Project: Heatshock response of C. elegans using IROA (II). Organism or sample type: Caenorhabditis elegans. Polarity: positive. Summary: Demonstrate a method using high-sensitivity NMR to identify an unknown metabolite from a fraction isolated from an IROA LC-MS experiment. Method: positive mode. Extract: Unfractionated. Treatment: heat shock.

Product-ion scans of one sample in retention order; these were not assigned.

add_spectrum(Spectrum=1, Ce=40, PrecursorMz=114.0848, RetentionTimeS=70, mz=[70.0652, 87.0738, 98.0612, 114.0845], intensity=[100, 8, 6, 5])

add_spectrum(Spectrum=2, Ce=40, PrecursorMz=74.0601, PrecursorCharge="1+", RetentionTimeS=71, mz=[56.0498, 56.9426, 56.9652, 57.0338, 57.0532, 58.0372, 72.0445, 72.0720, 72.0809, 74.0601], intensity=[33, 2, 2, 15, 12, 5, 3, 10, 23, 100])

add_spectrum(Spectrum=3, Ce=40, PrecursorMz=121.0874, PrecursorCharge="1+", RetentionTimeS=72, mz=[72.0718, 73.0752, 74.0785, 84.9596, 119.0895, 121.0873], intensity=[5, 26, 100, 6, 10, 36])

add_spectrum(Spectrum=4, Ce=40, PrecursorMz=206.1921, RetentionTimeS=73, mz=[100.0771, 114.0846, 115.0879, 158.1018, 159.1052, 161.0934, 162.0966], intensity=[4, 19, 100, 7, 17, 6, 30])

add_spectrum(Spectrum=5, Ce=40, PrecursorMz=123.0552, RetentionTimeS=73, mz=[59.0598, 59.0679, 61.0753, 61.0798, 62.0831, 74.0785, 77.0700, 80.0495, 88.0660, 96.0444, 105.0730, 105.0924, 106.0763, 121.0872, 121.0962, 123.0552], intensity=[16, 13, 8, 4, 14, 100, 15, 5, 4, 5, 9, 14, 33, 33, 16, 77])

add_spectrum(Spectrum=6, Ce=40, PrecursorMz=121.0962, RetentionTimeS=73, mz=[56.0497, 59.0598, 73.0751, 74.0785, 84.9596, 105.0730, 119.0893, 121.0963], intensity=[4, 5, 26, 100, 6, 4, 11, 16])

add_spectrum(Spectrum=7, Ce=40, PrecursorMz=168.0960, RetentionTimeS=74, mz=[59.0599, 62.0877, 63.0911, 74.0787, 76.0943, 84.9598, 89.0419, 89.0976, 102.0285, 102.0736, 103.0769, 106.0491, 107.0525, 107.1082, 120.0843, 121.0875, 133.1149, 149.0824, 150.0856], intensity=[5, 4, 18, 8, 6, 13, 9, 5, 4, 24, 100, 5, 24, 5, 7, 32, 5, 5, 16])

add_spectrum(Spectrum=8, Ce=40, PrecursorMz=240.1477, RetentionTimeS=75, mz=[61.0592, 73.0752, 74.0786, 90.0735, 100.0772, 116.1004, 117.1037, 118.0877, 118.0958, 119.0718, 119.0918, 120.0953, 137.0825, 163.0806, 197.1340, 222.1374, 223.1406], intensity=[7, 20, 100, 5, 5, 6, 25, 14, 4, 20, 8, 36, 6, 4, 9, 7, 13])

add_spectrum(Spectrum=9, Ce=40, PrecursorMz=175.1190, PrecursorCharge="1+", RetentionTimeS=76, mz=[58.0654, 60.0559, 68.0495, 70.0652, 71.0492, 71.0684, 72.0808, 72.9372, 84.0808, 88.0215, 98.9842, 112.0756, 113.0788, 114.0550, 116.0706, 117.0739, 128.0707, 130.0974, 157.1340, 158.0922, 158.1372, 175.1190], intensity=[12, 51, 7, 100, 7, 21, 14, 5, 12, 6, 7, 36, 24, 9, 41, 10, 5, 19, 7, 8, 9, 22])

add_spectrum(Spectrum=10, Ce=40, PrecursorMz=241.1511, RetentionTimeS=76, mz=[61.0593, 72.0629, 73.0752, 74.0786, 90.0735, 100.0772, 116.1004, 117.1036, 118.0686, 118.0875, 118.0958, 119.0718, 119.0918, 120.0952, 161.1214, 163.0804, 197.1340, 222.1375, 223.1405, 241.1518], intensity=[6, 5, 13, 100, 6, 5, 8, 32, 4, 16, 6, 21, 7, 40, 5, 5, 10, 6, 12, 5])

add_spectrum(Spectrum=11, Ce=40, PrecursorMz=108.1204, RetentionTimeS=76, mz=[60.0446, 60.0721, 61.0480, 61.0754, 62.0513, 62.0877, 63.0910, 72.9371, 83.0604, 90.0735, 91.0494, 91.0575, 108.1204], intensity=[30, 4, 31, 29, 100, 7, 19, 9, 5, 4, 14, 8, 99])

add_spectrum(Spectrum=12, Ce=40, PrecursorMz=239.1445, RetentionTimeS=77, mz=[61.0592, 72.0718, 73.0752, 74.0785, 116.1003, 117.1037, 118.0684, 118.0876, 118.9701, 119.0717, 119.0918, 120.0952, 137.0822, 197.1339, 222.1372, 223.1406], intensity=[6, 5, 23, 100, 7, 20, 5, 12, 5, 13, 9, 30, 8, 7, 6, 8])

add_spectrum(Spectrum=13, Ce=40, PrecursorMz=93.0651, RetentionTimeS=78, mz=[72.9370, 74.0875, 75.0545, 75.0909, 76.0942, 91.0492, 91.0581, 91.0854, 93.0651], intensity=[17, 4, 5, 28, 100, 5, 10, 5, 77])

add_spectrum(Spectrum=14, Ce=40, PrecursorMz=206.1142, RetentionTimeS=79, mz=[100.0770, 114.0847, 115.0880, 158.1019, 159.1052, 161.0934, 162.0967], intensity=[5, 19, 100, 8, 18, 7, 33])

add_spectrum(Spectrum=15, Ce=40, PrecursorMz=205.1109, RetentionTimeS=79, mz=[100.0771, 114.0847, 115.0880, 157.0888, 158.1020, 159.1053, 161.0934, 162.0967], intensity=[5, 24, 100, 7, 9, 17, 9, 32])

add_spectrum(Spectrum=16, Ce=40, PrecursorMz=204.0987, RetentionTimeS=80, mz=[100.0770, 113.0813, 114.0846, 115.0879, 156.0860, 157.0888, 158.1020, 159.1053, 161.0933, 162.0967, 204.0981], intensity=[6, 5, 39, 100, 8, 17, 15, 15, 17, 33, 10])

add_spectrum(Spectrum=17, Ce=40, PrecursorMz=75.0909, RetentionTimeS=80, mz=[58.0646, 59.0679, 60.0676, 75.0909], intensity=[20, 100, 19, 13])

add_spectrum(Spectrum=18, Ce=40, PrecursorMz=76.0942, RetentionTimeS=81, mz=[58.0646, 59.0679, 60.0676, 76.0942], intensity=[17, 100, 19, 63])

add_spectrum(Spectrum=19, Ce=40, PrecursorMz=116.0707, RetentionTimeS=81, mz=[70.0652, 71.0686, 72.0808, 116.0707], intensity=[58, 13, 100, 18])

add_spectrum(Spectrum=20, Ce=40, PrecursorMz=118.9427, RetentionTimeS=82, mz=[72.0809, 73.0842], intensity=[100, 25])

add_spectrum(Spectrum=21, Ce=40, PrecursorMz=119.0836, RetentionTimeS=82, mz=[72.0808, 73.0842], intensity=[100, 24])

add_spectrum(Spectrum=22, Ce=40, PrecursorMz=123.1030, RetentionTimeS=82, mz=[59.0679, 75.0909, 76.0942], intensity=[7, 19, 100])

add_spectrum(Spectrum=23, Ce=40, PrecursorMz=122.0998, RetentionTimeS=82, mz=[59.0680, 75.0909, 76.0942], intensity=[6, 21, 100])

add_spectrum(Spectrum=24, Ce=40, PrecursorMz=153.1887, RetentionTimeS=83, mz=[61.0755, 62.0514, 74.0786, 75.0910, 76.0943, 78.1018, 87.0545, 88.0578, 88.0942, 89.0976, 106.0685, 109.0598, 110.0715, 118.1322, 118.9428, 119.1357, 135.0667, 135.1145, 135.9455, 136.1066, 136.1621, 153.1888], intensity=[7, 4, 12, 18, 100, 6, 15, 49, 7, 31, 13, 5, 5, 8, 5, 21, 9, 12, 5, 7, 10, 10])

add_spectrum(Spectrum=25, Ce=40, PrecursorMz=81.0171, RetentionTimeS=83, mz=[61.0109, 62.0188, 63.9980, 65.9937, 79.0213, 81.0171], intensity=[19, 5, 63, 7, 100, 14])

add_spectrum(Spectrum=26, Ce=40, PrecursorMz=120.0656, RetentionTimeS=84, mz=[72.0808, 73.0842, 74.0786, 74.0875, 75.0909, 118.0863], intensity=[100, 43, 4, 13, 10, 4])

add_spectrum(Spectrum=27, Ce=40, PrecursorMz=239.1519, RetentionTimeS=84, mz=[72.0808, 73.0753, 74.0786, 76.0943, 137.0824], intensity=[4, 19, 100, 11, 14])

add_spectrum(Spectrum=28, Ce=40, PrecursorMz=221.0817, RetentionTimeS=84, mz=[76.0943, 84.0444, 90.0551, 114.0928, 115.0962, 129.1038, 130.1072, 131.1128, 173.1211, 174.1245, 176.1126, 177.1160], intensity=[12, 10, 5, 5, 17, 31, 100, 5, 10, 21, 10, 30])

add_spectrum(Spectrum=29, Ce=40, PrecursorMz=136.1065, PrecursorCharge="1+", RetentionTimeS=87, mz=[56.9425, 72.9371, 73.0648, 74.0785, 74.9528, 75.0626, 87.0819, 88.0579, 88.0942, 88.9320, 89.0975, 90.9477, 93.0650, 118.9426, 119.0636, 120.1116, 134.0907, 136.1064], intensity=[7, 8, 5, 9, 20, 4, 13, 5, 23, 7, 100, 16, 11, 25, 9, 6, 5, 44])

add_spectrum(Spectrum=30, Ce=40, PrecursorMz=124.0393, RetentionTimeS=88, mz=[59.0679, 75.0909, 76.0942, 96.0443, 122.0997, 124.0393], intensity=[6, 10, 100, 7, 4, 12])

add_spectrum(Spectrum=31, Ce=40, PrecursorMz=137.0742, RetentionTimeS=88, mz=[56.9425, 72.9371, 74.0786, 74.9528, 75.0464, 75.0545, 76.0904, 76.0949, 84.9597, 88.0942, 88.9320, 89.0975, 90.9477, 93.0650, 103.0769, 118.9426, 119.0636, 120.1032, 120.1115, 121.0397, 135.1028], intensity=[14, 12, 10, 38, 4, 5, 5, 5, 7, 13, 12, 100, 31, 12, 5, 44, 11, 8, 5, 6, 6])

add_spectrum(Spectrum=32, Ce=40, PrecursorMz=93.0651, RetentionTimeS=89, mz=[72.9371, 75.0544, 75.0908, 76.0942, 91.0494, 91.0581, 93.0650], intensity=[28, 8, 29, 100, 5, 10, 61])

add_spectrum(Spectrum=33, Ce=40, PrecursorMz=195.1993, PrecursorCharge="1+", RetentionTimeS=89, mz=[61.0754, 73.0752, 74.0785, 76.0942, 89.0976, 116.0891, 116.9680, 117.0925, 118.0958, 118.1047, 119.1081, 119.1355, 120.1114, 134.1191, 135.1030, 135.1224, 136.1063, 177.1685, 178.1724, 179.1756, 180.1783, 195.1989], intensity=[12, 16, 54, 9, 4, 14, 10, 52, 100, 14, 8, 6, 12, 4, 6, 6, 13, 7, 16, 12, 9, 10])

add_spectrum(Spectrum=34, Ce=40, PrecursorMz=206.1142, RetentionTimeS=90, mz=[72.9371, 90.9477, 100.0771, 113.9638, 114.0847, 115.0881, 133.0076, 135.9455, 151.0182, 158.1020, 159.1053, 161.0936, 161.9608, 162.0968], intensity=[4, 6, 5, 4, 18, 100, 5, 6, 5, 8, 18, 8, 10, 33])

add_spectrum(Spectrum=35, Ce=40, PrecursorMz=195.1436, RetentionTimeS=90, mz=[56.9651, 61.0755, 73.0752, 74.0785, 84.9597, 89.0974, 102.9977, 116.0891, 116.9681, 117.0925, 118.0958, 120.1114, 132.1115, 133.1149, 134.1190, 135.1030, 135.1223, 136.1064, 178.1723, 179.1754, 180.1236], intensity=[4, 5, 17, 51, 10, 6, 6, 14, 5, 56, 100, 4, 4, 7, 5, 6, 7, 13, 7, 5, 5])

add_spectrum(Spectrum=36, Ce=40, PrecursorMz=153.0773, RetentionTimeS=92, mz=[61.0754, 74.9529, 75.0909, 76.0942, 78.1017, 87.0545, 88.0578, 88.0941, 89.0975, 90.9477, 105.0649, 106.0684, 118.1323, 118.9426, 119.1355, 125.0187, 135.0033, 135.0668, 136.1065, 136.1622, 151.0810], intensity=[5, 6, 20, 100, 7, 15, 41, 6, 29, 6, 4, 12, 8, 8, 23, 4, 16, 7, 6, 12, 81])

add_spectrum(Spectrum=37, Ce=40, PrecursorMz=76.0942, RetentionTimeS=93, mz=[56.0497, 56.9425, 57.0528, 58.0565, 58.0646, 59.0598, 59.0679, 60.0438, 60.0676, 74.0600, 74.0785, 74.0964, 76.0942], intensity=[5, 4, 4, 6, 18, 19, 100, 8, 18, 35, 32, 14, 98])

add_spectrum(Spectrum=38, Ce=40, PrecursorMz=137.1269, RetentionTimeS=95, mz=[56.9425, 72.9372, 74.0785, 74.9528, 75.0847, 75.0879, 76.0911, 88.9320, 89.0975, 90.9477, 117.1034, 118.1109, 118.9426, 119.1162, 137.1269], intensity=[7, 7, 38, 19, 23, 14, 100, 6, 5, 17, 7, 8, 24, 23, 6])

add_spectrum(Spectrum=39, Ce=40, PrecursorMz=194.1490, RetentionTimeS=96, mz=[56.9651, 73.0753, 74.0786, 76.0942, 84.9597, 85.0876, 87.0908, 88.0942, 89.0975, 100.9910, 116.0891, 117.0926, 118.0959, 129.1103, 130.1048, 130.1137, 131.1082, 131.1171, 132.1115, 133.1150, 136.1064, 178.1725], intensity=[10, 10, 13, 8, 25, 18, 17, 66, 89, 14, 12, 34, 13, 8, 24, 9, 100, 15, 75, 8, 10, 8])

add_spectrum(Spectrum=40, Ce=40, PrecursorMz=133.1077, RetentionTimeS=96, mz=[70.0652, 71.0686, 71.0716, 72.0717, 72.0778, 72.9372, 73.0753, 73.0811, 74.0785, 86.0786, 87.0819, 89.0975, 113.0916, 114.0998, 115.1029, 116.1001, 117.1036], intensity=[9, 24, 21, 16, 100, 7, 53, 24, 93, 8, 30, 5, 7, 25, 7, 19, 21])

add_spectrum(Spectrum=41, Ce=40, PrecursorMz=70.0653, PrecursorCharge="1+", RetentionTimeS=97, mz=[68.0496, 70.0652], intensity=[1, 100])

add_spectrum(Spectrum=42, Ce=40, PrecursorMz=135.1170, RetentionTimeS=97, mz=[73.0752, 74.0785, 74.9528, 75.0848, 76.0911, 87.0819, 90.9477, 116.1002, 117.1036, 118.1100, 118.9427, 135.1141], intensity=[19, 100, 7, 15, 11, 11, 4, 6, 26, 5, 7, 7])

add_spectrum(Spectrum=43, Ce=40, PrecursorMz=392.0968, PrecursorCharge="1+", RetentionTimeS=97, mz=[149.0234, 150.0774, 151.0809], intensity=[17, 100, 32])

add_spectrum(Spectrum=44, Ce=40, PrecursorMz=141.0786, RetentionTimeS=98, mz=[56.9425, 72.9372, 88.9320, 113.9637, 124.0520, 130.9664, 139.0721, 141.0786], intensity=[2, 3, 1, 2, 1, 1, 2, 100])

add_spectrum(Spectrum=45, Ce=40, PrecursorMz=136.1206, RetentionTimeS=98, mz=[56.9425, 72.9370, 73.0752, 74.0786, 74.9529, 75.0846, 76.0911, 87.0820, 90.9478, 94.0400, 117.1036, 118.9426, 119.0354], intensity=[7, 6, 10, 100, 23, 15, 22, 10, 15, 5, 25, 20, 11])

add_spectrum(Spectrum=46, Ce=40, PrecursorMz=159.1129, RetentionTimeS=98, mz=[56.9425, 72.0808, 72.9372, 74.9528, 88.9320, 89.9399, 90.9477, 96.9719, 99.9480, 112.9558, 113.9637, 118.9426, 130.9665, 131.9744, 140.0470, 141.9588, 148.9768, 157.0735, 159.1128], intensity=[22, 6, 100, 9, 16, 13, 19, 5, 6, 5, 76, 11, 16, 9, 5, 8, 6, 41, 25])

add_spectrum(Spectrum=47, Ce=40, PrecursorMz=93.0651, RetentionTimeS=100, mz=[56.9651, 72.9371, 75.0908, 76.0942, 91.0580, 93.0651], intensity=[7, 25, 33, 100, 9, 49])

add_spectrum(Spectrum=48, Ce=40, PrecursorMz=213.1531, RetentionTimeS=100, mz=[63.0911, 88.0385, 89.0418, 151.0697, 213.1531], intensity=[13, 17, 100, 5, 5])

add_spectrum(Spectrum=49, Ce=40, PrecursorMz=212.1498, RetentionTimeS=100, mz=[63.0910, 88.0385, 89.0418, 151.0696], intensity=[12, 20, 100, 5])

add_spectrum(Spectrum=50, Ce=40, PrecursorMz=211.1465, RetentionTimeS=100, mz=[62.0877, 63.0910, 88.0385, 89.0418, 151.0696], intensity=[4, 13, 29, 100, 4])

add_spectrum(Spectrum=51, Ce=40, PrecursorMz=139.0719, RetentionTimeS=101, mz=[60.0438, 61.0020, 63.0176, 70.9420, 74.0965, 74.9528, 84.9597, 89.0240, 89.0418, 90.0363, 90.9477, 91.0397, 93.0358, 108.0106, 109.0503, 111.9684, 116.9720, 118.9424, 121.0397, 122.0713, 137.0654, 139.0719], intensity=[5, 5, 53, 5, 8, 4, 15, 4, 15, 11, 4, 100, 6, 6, 5, 4, 7, 5, 10, 5, 56, 27])

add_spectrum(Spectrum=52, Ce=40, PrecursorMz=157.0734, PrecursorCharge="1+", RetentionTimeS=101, mz=[59.0599, 63.0175, 106.0687, 108.0662, 113.0451, 113.0642, 114.0484, 132.0588, 138.0486, 139.0434, 140.0469, 155.0667, 157.0735], intensity=[4, 2, 2, 5, 1, 1, 6, 1, 3, 3, 13, 1, 100])

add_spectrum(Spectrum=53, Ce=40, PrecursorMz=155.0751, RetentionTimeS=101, mz=[58.0564, 59.0598, 63.0175, 77.0701, 91.0398, 106.0685, 107.0628, 108.0662, 136.0334, 137.0452, 138.0487, 139.0436, 140.0470, 153.0603], intensity=[17, 100, 36, 7, 8, 25, 16, 92, 8, 11, 43, 22, 18, 47])

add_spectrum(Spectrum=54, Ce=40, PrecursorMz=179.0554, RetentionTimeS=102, mz=[56.9425, 61.0593, 61.0754, 72.0629, 72.9371, 73.0751, 74.0786, 74.9528, 76.0942, 84.9596, 85.0283, 88.9319, 89.9399, 90.9477, 98.9753, 113.9636, 114.9563, 116.9722, 118.9426, 120.0833, 136.9532, 179.0539], intensity=[11, 11, 8, 9, 33, 12, 15, 50, 6, 42, 5, 16, 6, 51, 7, 17, 10, 8, 100, 7, 28, 33])

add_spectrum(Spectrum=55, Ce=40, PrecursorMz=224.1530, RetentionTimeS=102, mz=[61.0592, 73.0752, 74.0785, 75.0626, 76.0942, 100.0942, 117.1034, 118.0873, 118.0957, 119.0998, 120.0841, 120.1035, 120.1115, 121.0874, 163.0972, 164.1005, 164.1122, 165.1044, 180.1358, 181.1391, 208.1295, 224.1525], intensity=[23, 21, 98, 15, 13, 11, 28, 19, 24, 15, 16, 65, 13, 78, 41, 49, 24, 100, 14, 49, 18, 20])

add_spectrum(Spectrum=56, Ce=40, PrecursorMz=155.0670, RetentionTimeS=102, mz=[58.0565, 59.0598, 62.0142, 63.0176, 76.0304, 77.0701, 88.0578, 91.0398, 105.0651, 106.0684, 107.0630, 108.0663, 114.0482, 137.0452, 138.0486, 139.0433, 140.0468, 153.0601, 155.0653], intensity=[14, 100, 6, 41, 6, 8, 5, 11, 6, 28, 17, 84, 6, 15, 45, 8, 14, 18, 8])

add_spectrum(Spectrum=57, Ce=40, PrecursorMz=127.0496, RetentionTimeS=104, mz=[81.0529, 82.0652, 125.0429, 127.0495], intensity=[4, 7, 100, 23])

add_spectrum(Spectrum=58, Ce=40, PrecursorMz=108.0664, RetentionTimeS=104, mz=[58.0565, 59.0599, 61.0756, 62.0143, 63.0177, 63.0912, 72.9373], intensity=[9, 55, 7, 16, 100, 5, 6])

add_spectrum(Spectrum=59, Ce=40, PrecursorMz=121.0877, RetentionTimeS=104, mz=[59.0679, 72.0719, 73.0752, 73.0841, 74.0601, 74.0786, 75.0633, 75.0909, 76.0942, 84.9597, 102.0549, 102.9703, 119.0722, 119.0896, 121.0880], intensity=[4, 5, 27, 9, 15, 100, 4, 34, 56, 68, 4, 4, 7, 11, 37])

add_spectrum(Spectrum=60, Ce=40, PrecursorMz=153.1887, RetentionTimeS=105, mz=[57.0532, 58.0565, 59.0598, 62.0142, 63.0176, 75.0910, 76.0306, 76.0943, 77.0701, 88.0579, 89.0418, 89.0975, 90.0364, 91.0398, 105.0650, 106.0684, 107.0630, 108.0663, 119.1354, 135.0298, 137.0451, 138.0486], intensity=[5, 21, 100, 8, 39, 5, 5, 23, 8, 10, 7, 7, 4, 9, 8, 26, 29, 96, 5, 6, 19, 46])

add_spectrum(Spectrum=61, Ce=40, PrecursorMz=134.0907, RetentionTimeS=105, mz=[70.0653, 71.0685, 72.0719, 73.0753, 74.0786, 87.0820, 88.0385, 89.0419, 134.0908], intensity=[72, 20, 12, 30, 100, 11, 6, 8, 5])

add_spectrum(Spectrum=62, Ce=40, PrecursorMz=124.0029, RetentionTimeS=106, mz=[76.0943, 78.0340, 80.0495, 96.0444], intensity=[35, 34, 100, 27])

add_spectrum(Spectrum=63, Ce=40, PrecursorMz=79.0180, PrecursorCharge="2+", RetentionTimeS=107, mz=[53.0026, 56.9651, 58.5049, 59.0599, 60.0439, 61.0110, 61.0755, 62.0187, 63.9980, 67.5101, 76.5153, 77.0702, 79.0213, 88.5334, 97.0078, 97.5388, 117.0226], intensity=[11, 98, 41, 14, 7, 19, 4, 4, 59, 89, 29, 12, 100, 7, 4, 5, 4])
